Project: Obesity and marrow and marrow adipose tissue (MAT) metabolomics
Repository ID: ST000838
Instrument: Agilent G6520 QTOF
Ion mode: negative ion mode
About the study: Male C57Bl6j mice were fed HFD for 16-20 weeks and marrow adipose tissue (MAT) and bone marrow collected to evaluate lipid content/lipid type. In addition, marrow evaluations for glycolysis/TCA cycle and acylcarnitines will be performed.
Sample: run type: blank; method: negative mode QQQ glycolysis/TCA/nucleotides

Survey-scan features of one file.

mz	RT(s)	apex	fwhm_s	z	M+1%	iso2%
175.044	354	1.7e4	484	-	-	-
325.186	358	1.4e3	67	-	-	-
256.238	363	1.8e3	378	-	-	-
119.023	368	1.3e3	66	-	-	-
327.019	379	1.6e3	163	-	-	-
115.041	386	1.4e3	14	-	-	-
257.930	388	1.3e3	37	-	-	-
247.042	390	1.9e4	539	-	-	-
210.933	390	8.9e3	571	-	-	-
316.065	390	1.6e3	57	-	-	-
209.935	391	2.4e3	357	-	-	-
330.921	392	2.8e3	24	1	27	43
623.323	392	2.5e3	32	1	34	-
263.057	392	1.7e3	42	-	-	-
331.099	392	1.4e3	8	-	-	-
208.936	393	2.1e4	569	-	-	-
336.900	393	4.4e3	34	1	25	22
311.911	393	1.6e3	30	-	-	-
276.052	393	1.4e3	27	-	-	-
329.096	394	1.8e3	47	-	-	-
347.090	394	1.5e3	22	-	-	-
297.030	394	1.5e3	25	-	-	-
311.170	394	1.3e3	134	-	-	-
621.323	395	6.4e3	27	1	40	-
312.909	395	4.2e3	44	1	29	55
356.996	395	2.0e3	42	1	33	-
487.283	395	1.3e3	66	-	-	-
248.045	398	2.8e3	64	-	-	-
327.017	398	1.4e3	16	-	-	-
327.022	404	1.5e3	10	-	-	-
268.903	406	1.8e3	299	-	-	-
233.926	407	3.3e3	283	-	-	-
130.993	411	1.4e3	17	-	-	-
314.907	412	1.5e3	107	-	-	-
230.987	414	1.3e3	60	-	-	-
330.920	415	1.7e3	41	-	-	-
292.893	423	2.3e3	285	-	-	-
330.923	450	1.3e3	12	-	-	-
272.887	452	2.0e3	11	-	-	-
330.921	455	1.5e3	57	-	-	-
327.019	460	1.8e3	58	-	-	-
285.101	471	1.4e3	51	-	-	-
272.885	472	1.8e3	41	-	-	-
327.022	472	1.5e3	5	-	-	-
487.282	472	1.4e3	58	-	-	-
329.094	475	1.3e3	53	-	-	-
173.958	477	1.3e3	64	-	-	-
276.051	478	1.4e3	44	-	-	-
292.895	498	1.6e3	13	-	-	-
285.102	503	1.5e3	96	-	-	-
288.069	506	1.4e3	54	-	-	-
249.976	509	3.1e3	204	-	-	-
288.069	516	1.4e3	17	-	-	-
341.034	520	1.3e3	247	-	-	-
330.922	522	1.4e3	84	-	-	-
276.052	523	2.0e3	71	-	-	-
331.105	528	1.3e3	14	-	-	-
331.102	529	1.4e3	51	-	-	-
248.045	537	2.5e3	280	-	-	-
623.322	538	1.5e3	75	-	-	-
268.903	539	1.6e3	140	-	-	-
326.024	539	1.3e3	83	-	-	-
622.326	542	1.6e3	106	-	-	-
356.997	549	1.4e3	132	-	-	-
288.069	559	1.4e3	24	-	-	-
317.098	561	1.3e3	5	-	-	-
329.095	566	1.8e3	190	-	-	-
347.090	567	1.7e3	209	-	-	-
331.104	567	1.5e3	52	-	-	-
250.982	568	1.3e3	83	-	-	-
288.071	569	1.3e3	10	-	-	-
288.069	579	1.5e3	136	-	-	-
227.203	583	1.4e3	181	-	-	-
274.053	584	4.7e3	244	-	-	-
141.017	589	1.7e3	106	-	-	-
316.065	593	1.8e3	234	-	-	-
339.036	598	2.7e3	351	-	-	-
331.105	607	1.7e3	11	-	-	-
250.982	609	1.4e3	52	-	-	-
326.023	610	1.4e3	22	-	-	-
317.097	611	1.3e3	11	-	-	-
331.102	612	1.3e3	13	-	-	-
304.064	613	1.3e3	59	-	-	-
325.021	618	5.2e3	343	-	-	-
461.271	624	1.5e3	35	-	-	-
461.266	636	1.4e3	4	-	-	-
389.122	639	1.3e3	33	-	-	-
162.840	649	3.4e3	227	-	-	-
258.922	653	2.7e3	196	-	-	-
327.020	655	2.4e3	197	-	-	-
160.842	656	3.6e3	164	-	-	-
345.091	657	3.9e3	261	-	-	-
195.812	661	2.8e3	272	-	-	-
136.892	662	1.9e3	43	-	-	-
388.135	663	1.8e3	207	-	-	-
331.103	663	1.4e3	48	-	-	-
197.809	664	3.3e3	278	-	-	-
250.982	664	1.3e3	44	-	-	-
327.019	669	2.4e3	69	-	-	-
304.065	670	1.4e3	62	-	-	-
529.290	671	1.4e3	131	-	-	-
472.249	671	1.3e3	106	-	-	-
164.837	678	1.4e3	200	-	-	-
503.276	682	1.7e3	257	-	-	-
470.257	692	2.0e3	160	-	-	-
199.806	694	2.2e3	189	-	-	-
327.017	698	1.9e3	15	-	-	-
515.284	715	1.3e3	53	-	-	-
501.267	724	1.3e3	89	-	-	-
248.043	724	1.3e3	10	-	-	-
249.976	727	2.1e3	44	-	-	-
472.251	732	1.3e3	34	-	-	-
281.251	741	1.4e3	64	-	-	-
134.895	760	1.7e3	94	-	-	-
501.266	830	1.3e3	105	-	-	-
290.908	857	1.4e3	115	-	-	-
268.902	863	2.1e3	144	-	-	-
289.910	872	1.7e3	112	-	-	-
234.924	882	4.1e3	516	-	-	-
292.893	895	4.2e3	498	-	-	-
346.879	895	1.3e3	77	-	-	-
232.926	898	2.6e4	544	-	-	-
364.891	898	5.1e3	502	-	-	-
310.903	898	4.6e3	484	-	-	-
286.913	899	1.8e4	520	-	-	-
233.925	899	4.7e3	493	-	-	-
287.913	899	3.1e3	267	-	-	-
366.888	899	3.1e3	107	-	-	-
288.911	900	8.9e3	297	-	-	-
284.269	902	2.4e3	55	-	-	-
365.890	905	1.5e3	69	-	-	-
311.905	906	1.3e3	103	-	-	-
501.265	924	1.3e3	7	-	-	-
470.258	929	1.4e3	60	-	-	-
470.264	936	1.4e3	7	-	-	-
160.843	938	2.2e3	41	-	-	-
488.284	938	1.6e3	98	-	-	-
59.014	961	3.7e3	20	-	-	-
256.238	973	2.0e3	123	-	-	-
128.036	977	2.6e3	43	-	-	-
162.840	984	5.5e3	23	-	-	-
160.842	984	4.7e3	25	-	-	-
248.974	985	6.4e4	178	-	-	-
197.808	985	3.2e3	99	-	-	-
309.103	985	1.7e3	64	-	-	-
199.805	985	1.6e3	28	-	-	-
529.292	985	1.4e3	69	-	-	-
134.895	986	2.1e3	34	-	-	-
176.047	986	1.5e3	8	-	-	-
195.811	987	2.6e3	95	-	-	-
463.266	989	2.0e3	11	-	-	-
515.285	989	1.8e3	26	-	-	-
444.243	990	1.7e3	83	-	-	-
327.018	991	1.8e3	41	-	-	-
238.980	992	1.5e3	27	-	-	-
490.284	997	1.4e3	64	-	-	-
470.258	1004	1.9e3	37	-	-	-
315.042	1005	1.6e3	23	-	-	-
249.976	1007	2.1e3	63	-	-	-
209.935	1010	1.9e3	135	-	-	-
329.033	1013	2.8e3	19	-	-	-
339.035	1013	1.3e3	90	-	-	-
504.295	1014	1.4e3	135	-	-	-
188.982	1017	2.5e3	28	-	-	-
515.288	1020	1.6e3	50	-	-	-
256.236	1024	1.3e3	10	-	-	-
187.098	1025	2.0e3	20	-	-	-
274.053	1029	1.5e3	98	-	-	-
284.269	1041	1.5e3	122	-	-	-
175.044	1042	7.3e3	396	-	-	-
194.908	1044	1.5e3	73	-	-	-
268.903	1050	1.9e3	223	-	-	-
290.908	1050	1.3e3	98	-	-	-
249.976	1052	1.6e3	115	-	-	-
505.282	1052	1.3e3	10	-	-	-
327.019	1060	1.7e3	73	-	-	-
199.805	1062	1.3e3	84	-	-	-
194.908	1072	1.5e3	39	-	-	-
289.030	1073	1.5e3	13	-	-	-
270.935	1076	1.7e3	9	-	-	-
259.023	1077	2.3e3	16	-	-	-
288.931	1080	8.2e3	11	1	18	-
270.938	1084	2.1e3	13	-	-	-
529.294	1085	1.5e3	174	-	-	-
274.055	1085	1.4e3	14	-	-	-
256.238	1085	1.3e3	126	-	-	-
209.935	1087	2.0e3	219	-	-	-
330.922	1089	1.3e3	11	-	-	-
289.918	1090	1.3e3	8	-	-	-
311.907	1091	1.5e3	117	-	-	-
173.958	1094	1.7e3	330	-	-	-
470.259	1097	2.0e3	67	-	-	-
330.921	1101	1.3e3	6	-	-	-
327.018	1103	1.6e3	185	-	-	-
165.021	1104	1.6e3	16	-	-	-
121.030	1105	1.5e3	17	-	-	-
515.286	1108	1.8e3	106	-	-	-
311.908	1109	1.5e3	93	-	-	-
370.871	1115	1.6e3	245	-	-	-
488.286	1118	2.9e3	323	-	-	-
154.948	1121	5.1e3	336	-	-	-
289.912	1122	1.7e3	88	-	-	-
195.812	1133	1.5e3	141	-	-	-
635.360	1134	1.3e3	202	-	-	-
444.243	1135	1.9e3	241	-	-	-
504.298	1135	1.5e3	42	-	-	-
288.911	1140	8.4e3	221	-	-	-
473.271	1140	1.4e3	76	-	-	-
501.268	1141	1.9e3	315	-	-	-
330.925	1142	1.4e3	8	-	-	-
470.262	1144	1.5e3	5	-	-	-
287.913	1147	3.2e3	217	-	-	-
176.046	1147	1.3e3	44	-	-	-
470.259	1148	1.7e3	123	-	-	-
490.283	1148	1.5e3	93	-	-	-
503.278	1149	3.1e3	317	-	-	-
345.092	1149	1.7e3	151	-	-	-
274.054	1151	1.4e3	99	-	-	-
346.878	1156	1.5e3	216	-	-	-
463.269	1159	2.9e3	249	1	34	-
362.054	1162	2.3e3	12	-	-	-
174.956	1163	2.2e3	155	-	-	-
194.908	1163	2.1e3	23	-	-	-
134.895	1164	3.4e3	23	1	14	34
504.298	1164	1.6e3	38	-	-	-
290.908	1164	1.4e3	126	-	-	-
462.272	1166	2.3e3	328	-	-	-
513.298	1168	1.7e3	319	-	-	-
198.956	1171	1.3e3	57	-	-	-
433.298	1174	3.0e3	310	-	-	-
515.287	1174	1.7e3	114	-	-	-
407.282	1177	2.6e3	315	-	-	-
461.271	1178	7.1e3	335	-	-	-
258.922	1181	4.1e3	366	-	-	-
330.922	1184	1.6e3	83	-	-	-
490.283	1184	1.3e3	31	-	-	-
505.283	1187	1.4e3	128	-	-	-
489.280	1189	4.3e3	336	-	-	-
346.876	1190	1.3e3	22	-	-	-
59.015	1197	1.5e3	4	-	-	-
275.019	1201	6.3e3	11	-	-	-
504.300	1205	1.4e3	108	-	-	-
314.907	1217	1.3e3	191	-	-	-
742.071	1218	4.4e3	10	1	26	9
620.023	1218	2.9e3	12	-	-	-
530.323	1218	1.6e3	147	-	-	-
372.972	1220	2.9e3	10	1	21	-
289.913	1220	1.4e3	7	-	-	-
191.021	1221	1.7e4	13	1	9	-
197.040	1221	2.9e3	11	-	-	-
294.994	1221	2.6e3	11	-	-	-
111.009	1221	2.5e3	10	-	-	-
311.907	1229	1.5e3	117	-	-	-
196.979	1231	2.0e3	7	-	-	-
370.870	1234	1.9e3	139	-	-	-
463.270	1237	2.7e3	17	-	-	-
463.268	1238	2.8e3	77	-	-	-
289.910	1241	1.4e3	59	-	-	-
59.014	1243	1.7e3	4	-	-	-
257.927	1245	1.4e3	76	-	-	-
346.879	1247	1.4e3	141	-	-	-
330.922	1248	1.7e3	62	-	-	-
473.271	1249	1.4e3	127	-	-	-
504.296	1249	1.3e3	21	-	-	-
487.285	1255	8.0e3	336	-	-	-
490.282	1262	1.3e3	64	-	-	-
312.908	1266	3.1e3	327	-	-	-
335.904	1273	1.3e3	178	-	-	-
336.900	1286	4.1e3	410	1	28	-
426.024	1286	3.9e3	10	1	14	-
170.834	1295	4.3e3	9	-	-	-
168.837	1295	2.7e3	9	-	-	-
174.829	1295	1.8e3	8	-	-	-
172.831	1296	3.1e3	12	-	-	-
59.015	1299	3.7e3	9	-	-	-
330.922	1301	1.3e3	78	-	-	-
297.824	1307	1.5e3	19	-	-	-
257.820	1308	1.6e3	18	-	-	-
164.837	1309	6.0e3	6	-	-	-
170.834	1309	2.3e3	9	-	-	-
160.843	1310	2.1e4	5	-	-	-
162.840	1310	2.0e4	6	-	-	-
197.809	1310	1.2e4	5	-	-	-
195.812	1310	9.2e3	5	-	-	-
199.806	1310	5.7e3	5	-	-	-
59.015	1310	3.3e3	6	-	-	-
201.805	1310	1.4e3	4	-	-	-
158.846	1310	1.4e3	7	-	-	-
338.991	1314	5.0e3	9	-	-	-
255.824	1318	1.7e3	18	-	-	-
59.014	1321	5.5e3	7	-	-	-
160.843	1332	1.0e4	10	-	-	-
162.840	1332	9.7e3	4	-	-	-
197.809	1332	6.1e3	5	-	-	-
195.812	1332	5.2e3	4	-	-	-
59.014	1332	4.2e3	6	-	-	-
164.837	1332	4.0e3	4	-	-	-
199.806	1332	3.6e3	4	-	-	-
172.832	1332	1.5e3	7	-	-	-
168.838	1332	1.3e3	5	-	-	-
442.019	1336	4.0e3	12	-	-	-
59.014	1336	2.5e3	7	-	-	-
170.833	1338	1.6e3	9	-	-	-
59.015	1350	4.3e3	6	-	-	-
170.834	1350	1.4e3	8	-	-	-
59.014	1355	2.1e3	3	-	-	-
59.015	1374	5.2e3	7	-	-	-
162.839	1374	4.0e3	5	-	-	-
172.832	1374	1.3e3	11	-	-	-
407.282	1379	1.4e3	18	1	28	-
330.920	1381	1.4e3	37	-	-	-
209.936	1386	1.3e3	46	-	-	-
488.286	1390	1.7e3	17	-	-	-
160.842	1395	1.2e4	4	-	-	-
162.839	1395	1.1e4	4	-	-	-
197.808	1395	8.1e3	4	-	-	-
195.812	1395	6.1e3	4	-	-	-
199.805	1395	4.0e3	4	-	-	-
164.837	1395	3.8e3	4	-	-	-
255.823	1395	1.9e3	5	-	-	-
257.819	1395	1.7e3	4	-	-	-
59.015	1396	5.2e3	6	-	-	-
160.842	1407	9.4e3	6	-	-	-
199.806	1407	2.5e3	8	-	-	-
162.839	1408	7.6e3	8	-	-	-
197.809	1408	5.7e3	6	-	-	-
195.812	1408	4.5e3	6	-	-	-
164.836	1408	2.8e3	6	-	-	-
257.819	1408	1.5e3	6	-	-	-
255.823	1408	1.5e3	11	-	-	-
59.014	1409	3.5e3	8	-	-	-
330.920	1411	1.3e3	15	-	-	-
366.890	1416	1.9e3	13	-	-	-
396.867	1417	2.0e3	13	-	-	-
370.870	1417	1.6e3	14	-	-	-
160.842	1423	7.4e3	4	-	-	-
162.839	1423	5.4e3	4	-	-	-
197.809	1423	2.9e3	4	-	-	-
505.990	1427	2.2e3	6	-	-	-
160.842	1431	6.3e3	6	-	-	-
162.839	1431	5.8e3	7	-	-	-
59.014	1431	5.1e3	4	-	-	-
197.809	1431	3.4e3	6	-	-	-
195.811	1431	2.4e3	6	-	-	-
164.836	1431	1.9e3	7	-	-	-
257.820	1431	1.5e3	5	-	-	-
199.805	1431	1.4e3	8	-	-	-
283.265	1438	4.6e3	15	-	-	-
173.958	1439	1.6e3	15	-	-	-
287.913	1441	1.9e3	16	-	-	-
255.234	1442	3.7e3	16	-	-	-
162.839	1451	4.3e3	9	-	-	-
59.014	1451	3.1e3	7	-	-	-
164.836	1451	1.6e3	10	-	-	-
160.842	1452	4.3e3	8	-	-	-
197.808	1452	2.7e3	11	-	-	-
195.810	1452	1.8e3	10	-	-	-
199.804	1452	1.5e3	7	-	-	-
170.834	1452	1.3e3	7	-	-	-
283.265	1459	4.9e3	14	-	-	-
255.234	1459	3.3e3	14	-	-	-
366.889	1459	1.5e3	13	-	-	-
128.035	1460	1.3e3	10	-	-	-
234.924	1462	1.9e3	24	-	-	-
59.014	1463	1.8e3	4	-	-	-
461.271	1464	2.1e3	14	-	-	-
160.843	1471	6.0e3	4	-	-	-
162.839	1471	5.3e3	4	-	-	-
197.808	1471	3.5e3	6	-	-	-
283.266	1474	3.7e3	7	1	25	-
255.234	1474	3.0e3	8	-	-	-
521.985	1475	2.5e3	7	-	-	-
162.840	1481	6.1e3	4	-	-	-
160.842	1481	5.8e3	4	-	-	-
195.811	1481	3.2e3	4	-	-	-
197.808	1482	3.7e3	4	-	-	-
59.015	1483	2.8e3	11	-	-	-
160.842	1490	5.7e3	5	-	-	-
162.839	1490	5.0e3	6	-	-	-
197.809	1490	3.2e3	12	-	-	-
164.836	1490	2.1e3	6	-	-	-
199.806	1490	1.4e3	12	-	-	-
297.823	1490	1.4e3	6	-	-	-
195.812	1491	2.1e3	11	-	-	-
160.842	1499	3.8e3	7	-	-	-
59.014	1506	2.1e3	13	-	-	-
195.812	1507	2.3e3	5	-	-	-
297.825	1507	1.3e3	4	-	-	-
160.842	1508	4.9e3	6	-	-	-
162.840	1508	4.4e3	7	-	-	-
197.808	1508	2.9e3	5	-	-	-
283.265	1513	3.6e3	9	1	21	-
59.014	1518	2.9e3	5	-	-	-
160.843	1519	6.2e3	4	-	-	-
162.840	1519	5.6e3	4	-	-	-
197.808	1519	3.4e3	4	-	-	-
195.811	1519	2.7e3	4	-	-	-
164.838	1519	2.0e3	4	-	-	-
170.833	1519	1.5e3	4	-	-	-
255.234	1522	2.6e3	6	-	-	-
